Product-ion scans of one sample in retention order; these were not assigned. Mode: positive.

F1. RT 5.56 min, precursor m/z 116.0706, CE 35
70.066 100
116.071 28

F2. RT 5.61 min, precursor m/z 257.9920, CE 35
140.068 100
240.124 92
64.042 64
114.030 52

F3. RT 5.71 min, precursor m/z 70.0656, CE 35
70.066 100
68.050 2

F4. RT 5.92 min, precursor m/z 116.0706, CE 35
70.066 100
116.071 31

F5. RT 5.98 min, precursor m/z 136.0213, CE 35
94.930 100
96.045 32
110.096 18
62.972 18

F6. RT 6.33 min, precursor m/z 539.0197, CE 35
163.977 100

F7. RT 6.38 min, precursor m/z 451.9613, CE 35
201.933 100

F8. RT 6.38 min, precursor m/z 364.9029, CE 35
201.933 100
193.133 4

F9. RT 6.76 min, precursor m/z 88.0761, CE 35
72.081 100
70.066 4
69.923 3
70.156 3
60.591 3
70.612 3
53.183 3

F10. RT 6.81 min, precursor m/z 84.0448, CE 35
84.045 100
56.050 4

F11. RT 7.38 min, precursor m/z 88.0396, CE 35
72.081 100
70.066 11
72.045 5

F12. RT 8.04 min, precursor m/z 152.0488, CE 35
79.459 100
71.082 98
119.740 94
81.191 91
82.616 87

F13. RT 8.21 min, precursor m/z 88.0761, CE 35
72.081 100
70.065 5
60.941 4
54.179 4
54.505 4
54.863 3

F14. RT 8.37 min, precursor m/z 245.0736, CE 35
245.074 100
125.108 46
142.948 18
66.526 16
139.466 16
93.722 14
56.325 14
69.413 13

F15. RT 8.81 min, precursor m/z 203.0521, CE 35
203.053 100
86.909 25
75.896 24
78.942 23

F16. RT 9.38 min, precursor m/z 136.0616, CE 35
136.062 100
119.035 2

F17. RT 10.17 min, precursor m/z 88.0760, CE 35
88.076 100
70.066 26

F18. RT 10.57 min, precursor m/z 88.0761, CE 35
88.076 100
70.066 28
69.023 2

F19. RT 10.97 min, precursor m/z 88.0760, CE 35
88.076 100
70.066 22

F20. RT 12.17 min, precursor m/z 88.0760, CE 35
88.076 100
70.066 26

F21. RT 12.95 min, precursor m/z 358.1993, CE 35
212.095 100
191.076 4

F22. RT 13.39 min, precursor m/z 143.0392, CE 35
120.024 100
143.039 64
97.008 16
102.013 7
78.998 5

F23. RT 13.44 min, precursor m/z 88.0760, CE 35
88.076 100
70.066 26

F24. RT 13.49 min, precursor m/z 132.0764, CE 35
90.056 100
132.077 83
95.101 26
50.939 20

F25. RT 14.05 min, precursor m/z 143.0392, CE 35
120.024 100
143.039 62
97.008 14
102.013 9
84.915 2

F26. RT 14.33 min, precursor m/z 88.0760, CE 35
88.076 100
70.066 26
64.001 1

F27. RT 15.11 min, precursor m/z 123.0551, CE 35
123.055 100
81.070 25
67.055 7

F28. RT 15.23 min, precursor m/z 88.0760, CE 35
88.076 100
70.066 28

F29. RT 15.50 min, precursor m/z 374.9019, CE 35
338.881 100
91.227 98
146.301 90
73.857 88
88.353 84
85.476 77
81.985 75

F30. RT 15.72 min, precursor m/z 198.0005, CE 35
174.985 100
198.001 88
174.959 9
148.977 9

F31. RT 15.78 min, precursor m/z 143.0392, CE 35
120.024 100
143.039 59
97.008 15
102.013 6
78.997 3

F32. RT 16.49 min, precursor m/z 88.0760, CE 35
88.076 100
70.066 26

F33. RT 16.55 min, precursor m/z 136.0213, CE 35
136.021 100
91.055 3
130.157 3

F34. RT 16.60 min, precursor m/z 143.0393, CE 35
120.024 100
143.039 57
97.008 14
102.013 4
78.998 3

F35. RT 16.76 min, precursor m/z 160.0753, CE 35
103.039 100
60.081 51
102.092 36
85.029 22

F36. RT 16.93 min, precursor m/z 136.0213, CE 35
136.021 100
125.135 3

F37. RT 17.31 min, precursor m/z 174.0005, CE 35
174.001 100
132.833 40
53.594 31
64.650 30
51.813 27

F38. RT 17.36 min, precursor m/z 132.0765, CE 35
90.055 100
132.077 66
118.854 17
120.921 17
57.919 15

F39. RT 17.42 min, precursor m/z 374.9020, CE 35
338.881 100
347.023 92
163.802 89
226.249 79

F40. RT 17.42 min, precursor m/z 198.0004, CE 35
198.001 100
174.985 95
102.456 5
85.515 4
87.359 4
76.036 4
79.434 4

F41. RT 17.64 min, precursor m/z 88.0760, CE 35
88.076 100
70.066 26

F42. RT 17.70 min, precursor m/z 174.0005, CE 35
174.001 100
79.247 41
119.462 40
112.959 40
55.698 38
149.493 38
100.556 37
90.607 37
50.804 33
82.756 32
63.878 32

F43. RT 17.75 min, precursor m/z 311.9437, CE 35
311.945 100
293.933 83
294.918 47
163.088 29

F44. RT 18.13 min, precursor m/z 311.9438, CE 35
311.944 100
294.919 51
293.935 47
213.074 21
273.256 20
226.889 20
99.012 18

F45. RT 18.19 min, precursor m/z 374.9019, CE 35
338.881 100
215.024 70
336.275 66
219.961 62
312.371 60
77.060 58

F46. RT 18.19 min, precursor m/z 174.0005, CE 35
174.001 100
111.494 30
70.853 30
71.093 29
119.025 29
55.733 26

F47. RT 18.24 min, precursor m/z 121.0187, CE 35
81.071 100
95.086 46
80.050 30
92.967 26

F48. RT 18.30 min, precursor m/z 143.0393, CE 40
120.024 100
143.039 51
97.008 24
102.013 7
78.997 4

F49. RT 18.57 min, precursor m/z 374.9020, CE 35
338.882 100
249.843 94
131.105 78
97.047 74
104.071 73
100.935 67
87.882 67

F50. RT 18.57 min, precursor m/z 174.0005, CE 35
174.001 100
159.207 28
118.874 27
98.172 24
94.191 22
63.858 19
53.120 18

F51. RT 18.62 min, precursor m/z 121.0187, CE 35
81.071 100
95.086 51
80.050 44
96.045 40
97.028 36
76.091 32

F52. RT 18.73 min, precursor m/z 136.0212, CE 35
136.021 100
69.991 3
62.053 3

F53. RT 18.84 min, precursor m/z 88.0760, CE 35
88.076 100
70.066 25
68.062 1
54.989 1

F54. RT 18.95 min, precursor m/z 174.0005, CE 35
174.001 100
91.224 37
113.158 27
79.186 25
115.492 24
85.547 24
61.033 24
63.224 22
67.027 19

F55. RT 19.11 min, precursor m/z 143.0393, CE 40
120.024 100
143.039 55
97.008 22
102.013 5
78.997 4

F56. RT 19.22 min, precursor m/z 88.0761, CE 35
88.076 100
70.066 25
68.050 1
66.064 1

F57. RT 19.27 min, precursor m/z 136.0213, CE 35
136.021 100
97.878 2
57.999 2

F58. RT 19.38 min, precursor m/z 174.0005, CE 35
174.001 100
101.461 18
73.604 17
61.065 15
50.953 14
54.768 14

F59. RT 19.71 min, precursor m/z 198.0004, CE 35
174.985 100
198.001 96
156.975 5
141.175 5

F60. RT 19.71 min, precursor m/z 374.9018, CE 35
356.881 100
66.006 80
75.014 77
50.062 70

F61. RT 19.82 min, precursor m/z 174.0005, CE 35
174.001 100
148.835 20
99.001 20
123.023 20
91.074 18

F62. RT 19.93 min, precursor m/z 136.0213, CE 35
136.021 100
91.055 4

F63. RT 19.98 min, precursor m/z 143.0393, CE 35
120.024 100
143.039 57
97.008 15
102.013 6
78.998 3

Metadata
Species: Mus musculus
Instrument: Thermo Q Exactive Orbitrap
Sample: genotype: Akita (diabetic dam); material: placenta; method: HILIC, polarity switching, 13C-glucose tracing; chromatography: HILIC; SeQuant ZIC-HILIC (150 x 2.1mm,5um)
Title: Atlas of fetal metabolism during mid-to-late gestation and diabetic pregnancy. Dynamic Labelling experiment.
